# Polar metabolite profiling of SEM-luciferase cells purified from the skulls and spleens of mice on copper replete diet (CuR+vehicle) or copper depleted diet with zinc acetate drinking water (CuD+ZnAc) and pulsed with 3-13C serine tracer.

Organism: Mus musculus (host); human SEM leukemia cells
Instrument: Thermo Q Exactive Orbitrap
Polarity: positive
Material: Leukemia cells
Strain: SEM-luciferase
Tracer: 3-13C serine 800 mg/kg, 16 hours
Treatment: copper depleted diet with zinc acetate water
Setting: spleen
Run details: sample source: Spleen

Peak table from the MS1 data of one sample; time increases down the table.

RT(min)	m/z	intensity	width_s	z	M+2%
15.39	274.157	5.7e4	15	-	-
15.39	122.006	4.6e4	16	-	-
15.41	456.912	1.9e5	20	-	-
15.41	461.181	7.5e4	135	-	-
15.41	216.120	7.1e4	12	-	-
15.41	123.116	6.3e4	79	-	-
15.41	252.117	6.2e4	22	-	-
15.43	431.359	4.9e5	108	-	-
15.43	399.373	1.2e5	104	-	-
15.43	236.160	7.2e4	89	-	-
15.43	449.312	7.0e4	15	-	-
15.43	709.483	6.4e4	18	-	-
15.43	296.247	6.2e4	12	-	-
15.43	178.049	5.5e4	11	-	-
15.43	675.643	5.5e4	40	-	-
15.45	340.196	1.0e5	109	-	-
15.45	194.080	8.1e4	146	-	-
15.45	219.054	5.8e4	27	-	-
15.45	199.169	5.2e4	7	-	-
15.47	119.085	2.5e5	16	-	-
15.47	413.984	7.9e4	27	-	-
15.47	424.341	7.7e4	117	-	-
15.47	310.299	7.3e4	134	-	-
15.47	297.231	6.6e4	34	-	-
15.47	121.101	6.4e4	47	-	-
15.47	88.021	6.2e4	215	-	-
15.47	184.060	5.6e4	12	-	-
15.47	254.133	5.5e4	13	-	-
15.47	239.124	5.3e4	16	-	-
15.49	240.155	7.8e4	126	-	-
15.51	254.169	8.1e4	154	-	-
15.51	380.318	7.1e4	16	-	-
15.51	270.235	6.6e4	28	-	-
15.51	384.384	5.7e4	19	-	-
15.51	188.091	5.6e4	14	-	-
15.53	140.106	7.5e4	124	-	-
15.53	227.125	7.2e4	74	-	-
15.53	167.106	7.1e4	115	-	-
15.53	284.212	6.5e4	84	-	-
15.53	577.380	6.1e4	29	-	-
15.53	234.913	5.9e4	22	-	-
15.53	340.332	5.6e4	20	-	-
15.53	269.027	5.2e4	13	-	-
15.55	384.291	7.0e4	20	-	-
15.55	207.122	7.0e4	32	-	-
15.55	242.134	6.8e4	14	-	-
15.55	421.313	6.7e4	124	-	-
15.55	300.205	6.6e4	75	-	-
15.55	181.158	6.1e4	34	-	-
15.55	218.136	5.5e4	14	-	-
15.57	172.188	5.8e4	34	-	-
15.61	614.450	5.5e4	13	-	-
15.65	172.140	8.3e4	270	-	-
15.65	282.123	6.9e4	89	-	-
15.67	200.091	8.2e4	66	-	-
15.67	137.096	8.1e4	121	-	-
15.67	183.137	8.0e4	112	-	-
15.67	156.990	8.0e4	195	-	-
15.67	145.985	7.6e4	68	-	-
15.67	281.165	6.8e4	29	-	-
15.67	301.129	6.3e4	15	-	-
15.67	178.049	6.0e4	13	-	-
15.67	246.164	5.8e4	32	-	-
15.67	70.065	5.3e4	11	-	-
15.67	309.215	4.8e4	11	-	-
15.69	337.315	8.5e4	132	-	-
15.69	208.059	7.0e4	44	-	-
15.69	708.453	6.7e4	24	-	-
15.69	297.231	6.3e4	49	-	-
15.69	165.113	6.3e4	26	-	-
15.69	184.169	5.9e4	32	-	-
15.69	199.169	5.6e4	5	-	-
15.69	506.224	5.0e4	7	-	-
15.69	290.242	4.8e4	12	-	-
15.71	324.276	9.2e4	167	-	-
15.71	224.089	8.2e4	137	-	-
15.71	709.901	7.4e4	24	-	-
15.71	302.221	7.3e4	54	-	-
15.71	245.217	7.2e4	58	-	-
15.71	191.142	6.4e4	31	-	-
15.71	280.181	6.2e4	15	-	-
15.71	137.070	5.8e4	18	-	-
15.71	270.108	5.7e4	9	-	-
15.73	201.167	7.4e4	65	-	-
15.73	204.911	6.8e4	21	-	-
15.73	316.198	5.6e4	18	-	-
15.73	160.060	5.3e4	25	-	-
15.77	350.289	7.7e4	142	-	-
15.77	114.127	6.9e4	65	-	-
15.77	243.053	6.8e4	54	-	-
15.77	120.090	6.8e4	38	-	-
15.77	362.140	5.9e4	7	-	-
15.77	195.137	5.0e4	8	-	-
15.79	166.049	7.8e4	72	-	-
15.79	614.450	5.8e4	13	-	-
15.79	115.086	5.8e4	8	-	-
15.79	156.029	5.4e4	16	-	-
15.81	185.164	5.8e4	18	-	-
15.83	152.034	7.1e4	35	-	-
15.83	213.214	7.1e4	20	-	-
15.83	162.091	5.8e4	22	-	-
15.83	97.076	5.0e4	9	-	-
15.83	151.086	5.0e4	9	-	-
15.85	256.257	7.6e4	59	-	-
15.87	183.101	7.6e4	121	-	-
15.87	358.279	6.9e4	75	-	-
15.87	681.450	6.3e4	7	-	-
15.87	234.181	6.2e4	36	-	-
15.87	207.122	5.8e4	14	-	-
15.88	129.065	7.9e4	44	-	-
15.88	100.075	7.1e4	80	-	-
15.88	199.169	5.4e4	19	-	-
15.90	354.175	5.4e4	9	-	-
15.90	226.068	5.2e4	11	-	-
15.92	330.250	1.5e5	105	-	-
15.92	798.967	1.4e5	25	-	-
15.92	415.367	1.4e5	87	-	-
15.92	710.045	1.1e5	34	-	-
15.92	184.096	8.7e4	129	-	-
15.92	139.075	6.9e4	92	-	-
15.92	224.161	6.7e4	34	-	-
15.92	282.270	5.7e4	7	-	-
15.92	506.224	5.3e4	8	-	-
15.92	278.166	5.0e4	8	-	-
15.94	119.085	2.4e5	18	-	-
15.94	295.143	1.2e5	125	-	-
15.94	238.103	7.3e4	111	-	-
15.94	146.092	6.5e4	46	-	-
15.94	184.169	6.4e4	8	-	-
15.94	155.117	6.1e4	9	-	-
15.96	147.080	6.0e4	61	-	-
15.96	181.122	5.0e4	6	-	-
15.98	710.188	7.9e4	7	-	-
15.98	216.120	7.2e4	49	-	-
15.98	143.081	6.6e4	56	-	-
15.98	120.101	5.8e4	9	-	-
15.98	117.065	5.4e4	13	-	-
15.98	142.141	5.4e4	26	-	-
16.00	330.988	4.8e4	11	-	-
16.02	126.066	8.5e4	155	-	-
16.04	123.116	8.2e4	69	-	-
16.04	168.101	7.9e4	174	-	-
16.04	180.174	7.3e4	114	-	-
16.04	121.039	7.1e4	109	-	-
16.04	307.256	5.2e4	9	-	-
16.04	344.190	5.1e4	12	-	-
16.06	436.317	2.2e5	101	-	-
16.06	242.207	1.0e5	125	-	-
16.06	229.175	9.2e4	109	-	-
16.06	397.357	9.0e4	94	-	-
16.06	227.099	8.8e4	128	-	-
16.06	325.207	8.6e4	113	-	-
16.06	268.147	8.4e4	68	-	-
16.06	344.300	8.3e4	79	-	-
16.06	123.057	8.2e4	52	-	-
16.06	256.148	7.7e4	139	-	-
16.06	238.139	7.5e4	161	-	-
16.06	262.136	6.9e4	62	-	-
16.06	164.070	6.7e4	64	-	-
16.06	162.054	6.7e4	40	-	-
16.06	384.291	6.6e4	31	-	-
16.06	372.219	6.3e4	52	-	-
16.06	115.086	5.9e4	8	-	-
16.06	415.189	5.7e4	16	-	-
16.06	296.247	5.7e4	36	-	-
16.06	156.029	5.1e4	8	-	-
16.08	283.069	8.6e4	139	-	-
16.08	300.205	7.8e4	67	-	-
16.08	675.643	6.8e4	13	-	-
16.08	193.121	6.0e4	22	-	-
16.08	142.049	5.8e4	76	-	-
16.08	274.193	5.4e4	29	-	-
16.08	178.049	5.1e4	12	-	-
16.10	272.214	6.5e4	75	-	-
16.10	137.070	5.6e4	16	-	-
16.12	238.085	9.7e4	124	-	-
16.12	274.986	8.4e4	119	-	-
16.12	160.060	7.2e4	21	-	-
16.12	170.153	5.9e4	31	-	-
16.12	280.974	5.5e4	8	-	-
16.14	324.203	4.4e5	108	-	-
16.14	296.034	3.3e5	91	-	-
16.14	383.380	2.9e5	40	1	-
16.14	119.085	2.8e5	12	-	-
16.14	284.187	1.4e5	93	-	-
16.14	257.216	8.8e4	158	-	-
16.14	171.076	8.4e4	20	-	-
16.14	202.107	8.2e4	104	-	-
16.14	258.199	8.1e4	107	-	-
16.14	366.281	8.0e4	125	-	-
16.14	156.174	6.8e4	68	-	-
16.14	226.104	6.6e4	95	-	-
16.14	252.117	6.5e4	22	-	-
16.14	291.034	6.5e4	12	-	-
16.14	168.138	6.2e4	14	-	-
16.14	254.133	5.7e4	15	-	-
16.14	298.190	5.1e4	11	-	-
16.16	273.246	5.4e5	102	-	-
16.16	316.271	1.2e5	87	-	-
16.16	254.205	8.2e4	121	-	-
16.16	281.165	8.0e4	55	-	-
16.16	166.049	7.7e4	83	-	-
16.16	214.105	7.3e4	99	-	-
16.16	172.115	6.9e4	157	-	-
16.16	207.122	5.9e4	20	-	-
16.16	142.141	5.9e4	11	-	-
16.16	196.169	5.8e4	54	-	-
16.16	239.123	5.7e4	40	-	-
16.16	269.027	5.4e4	16	-	-
16.18	356.263	7.4e4	78	-	-
16.18	182.117	6.8e4	130	-	-
16.18	226.068	6.6e4	7	-	-
16.18	121.101	6.1e4	24	-	-
16.18	122.006	5.3e4	11	-	-
16.18	506.224	4.8e4	12	-	-
16.20	124.075	7.5e4	233	-	-
16.20	162.054	6.6e4	42	-	-
16.20	358.184	6.4e4	13	-	-
16.20	340.332	5.6e4	13	-	-
16.22	188.091	7.1e4	21	-	-
16.22	191.052	6.6e4	20	-	-
16.22	224.161	5.3e4	14	-	-
16.24	289.239	3.0e5	101	-	-
16.24	180.894	8.6e4	113	-	-
16.24	246.164	7.1e4	26	-	-
16.24	332.265	5.9e4	12	-	-
16.26	274.249	1.1e5	92	-	-
16.26	179.142	5.4e4	12	-	-
16.28	150.127	5.7e4	21	-	-
16.30	295.215	5.5e4	14	-	-
16.30	103.955	4.9e4	8	-	-
16.32	217.188	1.3e5	89	-	-
16.32	242.134	7.5e4	44	-	-
16.32	181.158	6.6e4	29	-	-
16.32	191.142	6.3e4	12	-	-
16.32	199.169	5.9e4	13	-	-
16.32	316.198	5.6e4	15	-	-
16.32	533.354	5.6e4	7	-	-
16.34	252.117	6.8e4	25	-	-
16.34	168.945	6.0e4	5	-	-
16.36	101.115	6.3e4	15	-	-
16.36	301.129	6.0e4	13	-	-
16.36	201.167	5.8e4	15	-	-
16.37	114.066	6.2e4	40	-	-
16.39	339.248	1.9e5	92	-	-
16.39	181.060	7.4e4	58	-	-
16.39	165.113	5.9e4	22	-	-
16.39	280.181	5.7e4	47	-	-
16.39	380.318	5.6e4	15	-	-
16.39	142.141	5.2e4	7	-	-
16.41	365.087	8.1e4	13	-	-
16.41	89.071	5.9e4	19	-	-
16.41	70.065	5.9e4	25	-	-
16.41	437.320	5.7e4	9	-	-
16.41	384.292	5.4e4	9	-	-
16.41	332.265	5.3e4	13	-	-
16.41	240.118	5.0e4	13	-	-
16.41	282.123	4.9e4	32	-	-
16.41	211.131	4.9e4	6	-	-
16.43	119.085	2.2e5	26	-	-
16.43	178.049	5.9e4	22	-	-
16.43	172.188	5.9e4	12	-	-
16.43	155.117	5.6e4	18	-	-
16.43	234.181	5.6e4	18	-	-
16.45	709.902	8.2e4	26	-	-
16.45	277.171	7.2e4	95	-	-
16.45	208.059	6.1e4	27	-	-
16.45	171.076	5.7e4	28	-	-
16.47	621.407	8.9e4	61	-	-
16.47	183.039	8.3e4	142	-	-
16.47	421.313	6.5e4	34	-	-
16.47	577.380	5.5e4	22	-	-
16.49	302.221	6.1e4	17	-	-
16.49	247.160	5.7e4	8	-	-
16.49	221.000	5.2e4	6	-	-
16.51	191.053	5.6e4	11	-	-
16.51	236.124	4.9e4	41	-	-
16.53	206.065	5.1e4	7	-	-
16.55	183.964	5.3e4	12	-	-
16.55	115.086	5.0e4	19	-	-
16.59	147.080	4.8e4	6	-	-
16.61	262.136	5.7e4	18	-	-
16.61	162.091	5.2e4	20	-	-
16.63	710.044	5.9e4	13	-	-
16.63	101.115	5.4e4	22	-	-
16.63	244.927	4.6e4	8	-	-
16.65	262.880	7.3e4	77	-	-
16.65	193.143	6.1e4	20	-	-
16.65	72.044	5.1e4	33	-	-
16.65	393.926	5.0e4	18	-	-
16.65	247.160	4.6e4	8	-	-
16.65	489.332	4.5e4	14	-	-
16.69	70.065	4.6e4	15	-	-
16.69	350.289	4.5e4	8	-	-
16.71	351.921	8.4e4	84	-	-
16.71	452.855	6.3e4	35	-	-
16.73	297.231	5.0e4	18	-	-
16.73	120.101	4.7e4	19	-	-
16.75	206.065	5.0e4	13	-	-
16.77	614.450	5.3e4	20	-	-
16.77	284.212	4.7e4	25	-	-
16.77	202.107	4.7e4	30	-	-
16.77	199.216	4.5e4	9	-	-
16.77	181.990	4.5e4	15	-	-
16.79	270.140	7.6e4	38	-	-
16.79	420.978	5.9e4	12	-	-
16.79	322.896	5.6e4	12	-	-
16.79	506.224	5.2e4	17	-	-
16.79	226.104	4.6e4	12	-	-
16.79	396.177	4.5e4	28	-	-
16.81	375.918	7.8e4	78	-	-
16.85	194.080	4.5e4	12	-	-
16.87	193.122	5.4e4	11	-	-
16.91	183.137	5.3e4	14	-	-
16.91	665.432	4.6e4	14	-	-
16.93	472.311	6.5e4	57	-	-
16.93	435.194	6.3e4	21	-	-
16.93	193.143	4.7e4	5	-	-
16.95	350.289	5.6e4	11	-	-
16.95	489.332	5.0e4	17	-	-
16.95	371.144	4.9e4	12	-	-
16.95	461.181	4.7e4	12	-	-
16.95	137.107	4.5e4	12	-	-
16.97	680.447	5.7e4	33	-	-
16.98	117.113	6.0e4	39	-	-
16.98	208.059	5.5e4	22	-	-
17.00	143.081	4.8e4	13	-	-
17.02	221.000	9.1e4	24	-	-
17.02	181.033	7.2e4	34	-	-
17.02	213.214	4.9e4	7	-	-
17.04	191.052	5.5e4	13	-	-
17.04	156.029	5.5e4	27	-	-
17.04	229.175	5.3e4	31	-	-
17.04	183.964	5.3e4	27	-	-
17.04	122.060	4.6e4	13	-	-
17.04	377.307	4.5e4	9	-	-
17.06	179.034	1.6e5	31	-	-
17.06	408.286	5.7e4	20	-	-
17.06	378.855	4.5e4	8	-	-
17.06	182.117	4.5e4	17	-	-
17.14	266.907	4.6e4	9	-	-
17.16	150.127	6.4e4	45	-	-
17.16	413.244	5.0e4	17	-	-
17.16	442.338	4.9e4	15	-	-
17.20	422.842	4.9e4	7	-	-
17.20	199.169	4.5e4	27	-	-
17.26	183.137	4.5e4	8	-	-
17.32	324.276	4.8e4	12	-	-
17.34	378.856	5.0e4	7	-	-
17.34	282.123	4.5e4	11	-	-
17.38	137.096	6.5e4	32	-	-
17.38	142.049	4.7e4	9	-	-
17.40	219.980	5.6e4	14	-	-
